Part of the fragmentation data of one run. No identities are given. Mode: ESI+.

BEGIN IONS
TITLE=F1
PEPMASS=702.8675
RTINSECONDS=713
158.9653 204
226.9528 999
409.2697 109
467.3129 136
467.8146 106
496.3313 103
679.4627 103
699.9708 117
700.2237 110
700.4743 113
END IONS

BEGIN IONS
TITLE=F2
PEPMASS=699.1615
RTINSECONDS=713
158.9665 229
226.9530 999
362.9274 151
389.2544 178
409.2701 270
438.2915 238
525.3550 159
680.4669 170
680.7196 200
680.9707 153
END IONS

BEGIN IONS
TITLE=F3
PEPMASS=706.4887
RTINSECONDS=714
158.9649 5
226.9530 18
438.2893 5
706.4884 999
END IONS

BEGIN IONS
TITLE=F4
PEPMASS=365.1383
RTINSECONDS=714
90.9774 999
158.9659 619
226.9519 243
365.1368 295
END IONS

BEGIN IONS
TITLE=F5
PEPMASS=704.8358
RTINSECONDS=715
158.9649 179
226.9530 999
362.9291 163
409.2678 82
438.2919 95
447.2949 81
467.3123 101
496.3339 84
525.3581 75
621.4189 77
END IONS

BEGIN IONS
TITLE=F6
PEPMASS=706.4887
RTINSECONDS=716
158.9649 6
226.9529 16
706.4884 999
END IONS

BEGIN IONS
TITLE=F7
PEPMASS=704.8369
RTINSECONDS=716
158.9646 219
226.9529 999
362.9267 155
409.2674 85
438.2864 81
467.3116 133
496.3317 112
563.3782 80
679.4635 103
701.4737 84
END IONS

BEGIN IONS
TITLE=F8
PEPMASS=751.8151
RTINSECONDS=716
226.9543 79
706.1534 857
706.4896 999
706.8221 583
707.1579 273
707.4890 130
725.8475 41
749.5080 132
749.8454 177
750.1782 133
END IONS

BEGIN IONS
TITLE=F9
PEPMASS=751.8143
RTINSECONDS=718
226.9539 68
706.1547 908
706.4894 999
706.8227 610
707.1564 315
707.4922 142
725.8312 63
749.5148 141
749.8392 137
750.1780 126
END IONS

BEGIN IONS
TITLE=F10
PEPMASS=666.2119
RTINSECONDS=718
90.9778 103
158.9654 273
226.9524 573
362.9287 80
663.4600 697
663.6949 272
663.9520 181
664.1877 113
664.4691 211
666.2096 999
END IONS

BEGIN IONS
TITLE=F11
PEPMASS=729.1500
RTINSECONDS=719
706.1541 906
706.4881 999
706.8224 651
707.1569 311
707.4919 150
725.8365 48
END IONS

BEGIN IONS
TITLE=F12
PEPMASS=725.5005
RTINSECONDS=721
706.1533 919
706.4877 999
706.8223 606
707.1566 302
707.4897 77
725.5003 100
END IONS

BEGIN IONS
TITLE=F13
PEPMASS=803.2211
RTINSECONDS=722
158.9638 71
226.9528 479
265.9648 92
362.9286 86
783.5433 99
783.8770 154
784.2112 94
784.5428 73
801.5523 89
803.2272 999
END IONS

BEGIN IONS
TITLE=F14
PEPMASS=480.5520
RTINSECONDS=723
437.2657 31
478.5392 33
480.5509 999
END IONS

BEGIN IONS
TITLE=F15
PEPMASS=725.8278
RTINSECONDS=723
706.1528 880
706.4879 999
706.8226 565
707.1567 237
707.4896 83
724.2516 42
725.8358 139
END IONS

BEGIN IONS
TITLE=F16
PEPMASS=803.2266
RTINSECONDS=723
158.9650 73
226.9524 317
265.9648 60
362.9298 72
430.9160 56
783.5446 76
783.8763 94
784.2133 71
801.5450 75
803.2244 999
END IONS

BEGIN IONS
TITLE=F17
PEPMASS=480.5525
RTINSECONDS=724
90.9775 17
437.2682 16
478.5385 18
480.5519 999
END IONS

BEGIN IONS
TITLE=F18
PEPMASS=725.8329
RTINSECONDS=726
706.1523 966
706.4874 999
706.8206 559
707.1547 240
707.4889 97
724.0029 45
724.2510 70
725.8344 510
END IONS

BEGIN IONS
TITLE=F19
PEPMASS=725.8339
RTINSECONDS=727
226.9536 54
706.1539 898
706.4875 999
706.8212 642
707.1575 269
707.4840 75
724.0009 61
724.2510 86
725.8359 664
END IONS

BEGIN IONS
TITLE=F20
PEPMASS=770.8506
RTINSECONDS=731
90.9774 66
158.9653 181
226.9523 999
227.9566 45
294.9398 89
362.9276 266
430.9143 174
END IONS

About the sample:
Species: Homo sapiens
Instrument: impact
Clinical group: healthy
Material: feces
Method: C18 reverse phase, positive ESI, Bruker Maxis Impact
Extract: methanol-water (1:1)
Data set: SEED Grants - - Fecal
Keywords: GNPS, SEED Grants, Metabolomics, Fecal
